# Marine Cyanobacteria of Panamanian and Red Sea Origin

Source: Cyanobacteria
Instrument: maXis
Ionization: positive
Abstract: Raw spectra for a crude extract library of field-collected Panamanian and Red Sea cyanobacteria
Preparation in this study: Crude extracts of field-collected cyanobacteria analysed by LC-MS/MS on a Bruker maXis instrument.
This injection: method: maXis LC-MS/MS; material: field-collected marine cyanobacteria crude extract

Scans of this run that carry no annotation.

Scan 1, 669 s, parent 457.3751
# s (over 30%)
402.3712 / 457.3772
# m (10 to 30%)
153.0542 / 154.0556 / 429.3826 / 430.3690 / 431.3678
# w (up to 10%)
95.0857 / 105.0700 / 108.0411 / 109.0855 / 161.1357 / 171.0625 / 234.2192 / 283.1866 / 293.1462 / 311.2887 / 361.2738 / 384.3680 / 403.3746 / 403.4333 / 404.3779 / 437.3111 / 440.5001 / 454.3405 / 455.1880 / 455.3474

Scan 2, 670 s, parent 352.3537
# s (over 30%)
352.3563
# w (up to 10%)
101.0428 / 142.1239 / 157.1348 / 184.1694 / 226.2071 / 236.2332 / 309.2795 / 327.2925 / 331.3089 / 333.2576

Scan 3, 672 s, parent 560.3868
# s (over 30%)
558.3747 / 560.3904
# m (10 to 30%)
197.0808 / 369.2333 / 446.2483
# w (up to 10%)
149.0949 / 151.0744 / 162.9060 / 179.0642 / 181.1233 / 215.1032 / 236.1253 / 237.1390 / 291.1506 / 313.1699 / 334.1236 / 388.2420 / 389.2452 / 392.2039 / 417.3127 / 448.2669 / 449.2647 / 451.2207 / 557.3538

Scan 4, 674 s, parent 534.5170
# s (over 30%)
109.0647 / 143.0628 / 171.0631 / 175.1187 / 216.1062 / 227.1867 / 254.1560 / 262.9261 / 278.2828 / 278.3081 / 279.2823 / 301.2184 / 329.2069 / 350.1899 / 369.1988 / 514.4555 / 519.4003 / 532.4446

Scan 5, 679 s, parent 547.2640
# s (over 30%)
547.2689
# m (10 to 30%)
473.1963 / 504.2551 / 516.2494 / 545.3876
# w (up to 10%)
119.0833 / 283.2595 / 324.8307 / 405.3344 / 422.2457 / 445.2467 / 459.1740 / 459.2242 / 460.2151 / 460.2794 / 461.2117 / 462.2068 / 474.1956 / 475.2065 / 476.2232 / 477.2249 / 477.2369 / 487.2414 / 488.2129 / 488.2551 / 489.2281 / 491.2429 / 505.2631 / 515.2438 / 517.2610 / 518.2617 / 519.2811 / 532.2417 / 533.2504 / 534.2672 / 544.3967

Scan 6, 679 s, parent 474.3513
# s (over 30%)
171.0661 / 474.3555
# m (10 to 30%)
135.0488 / 140.0744 / 171.0947 / 366.2553 / 472.3364
# w (up to 10%)
125.0560 / 153.0533 / 365.2108 / 374.3303 / 417.2974 / 471.2179

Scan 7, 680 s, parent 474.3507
# s (over 30%)
474.3572
# m (10 to 30%)
362.2345
# w (up to 10%)
105.0675 / 125.0620 / 153.0597 / 171.0648 / 217.2088 / 249.0678 / 361.1967 / 363.2254 / 376.3509 / 405.2697 / 418.2440 / 471.4097 / 472.3345

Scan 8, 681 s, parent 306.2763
# s (over 30%)
306.2787
# m (10 to 30%)
304.3022
# w (up to 10%)
91.0518 / 109.0532 / 151.0549 / 212.2323 / 213.2349 / 274.2557 / 278.2849

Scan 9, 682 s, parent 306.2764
# s (over 30%)
306.2788
# m (10 to 30%)
304.2983
# w (up to 10%)
109.0544 / 122.0605 / 122.1034 / 212.2366 / 278.2840

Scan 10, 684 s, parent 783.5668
# s (over 30%)
391.2806 / 393.2975 / 413.2659 / 414.2674
# m (10 to 30%)
184.0741 / 301.1389 / 392.2835 / 394.2990 / 621.3038
# w (up to 10%)
146.1158 / 171.0061 / 279.1552 / 281.1958 / 302.1442 / 395.2914 / 395.3458 / 413.1953 / 413.3718 / 415.2712 / 416.2696 / 431.2777 / 615.8978 / 643.2819 / 779.5715 / 780.5784 / 781.5505

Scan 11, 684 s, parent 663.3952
# s (over 30%)
603.3790 / 663.4008
# m (10 to 30%)
177.0858 / 661.4623
# w (up to 10%)
135.1182 / 215.1384 / 235.1546 / 237.1208 / 261.1424 / 338.1819 / 342.2167 / 361.2346 / 362.2344 / 363.1939 / 386.8854 / 417.2412 / 483.2858 / 511.3109 / 513.3188 / 577.4939 / 589.4828 / 604.3891 / 620.5616 / 659.4765 / 660.4296 / 660.4750 / 660.6067

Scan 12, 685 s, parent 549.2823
# s (over 30%)
549.2868
# m (10 to 30%)
521.2902 / 547.2703
# w (up to 10%)
278.2845 / 419.2203 / 420.2268 / 433.2042 / 434.2469 / 435.2542 / 436.2557 / 447.2185 / 448.2195 / 448.2585 / 461.2321 / 462.2366 / 473.1977 / 474.2046 / 476.2226 / 477.2245 / 487.2469 / 488.2249 / 488.2497 / 489.2556 / 490.2544 / 491.2440 / 504.2493 / 506.2621 / 515.2460 / 516.2501 / 517.2573 / 519.2725 / 520.2482 / 522.2936 / 523.2940 / 532.2463 / 534.5263
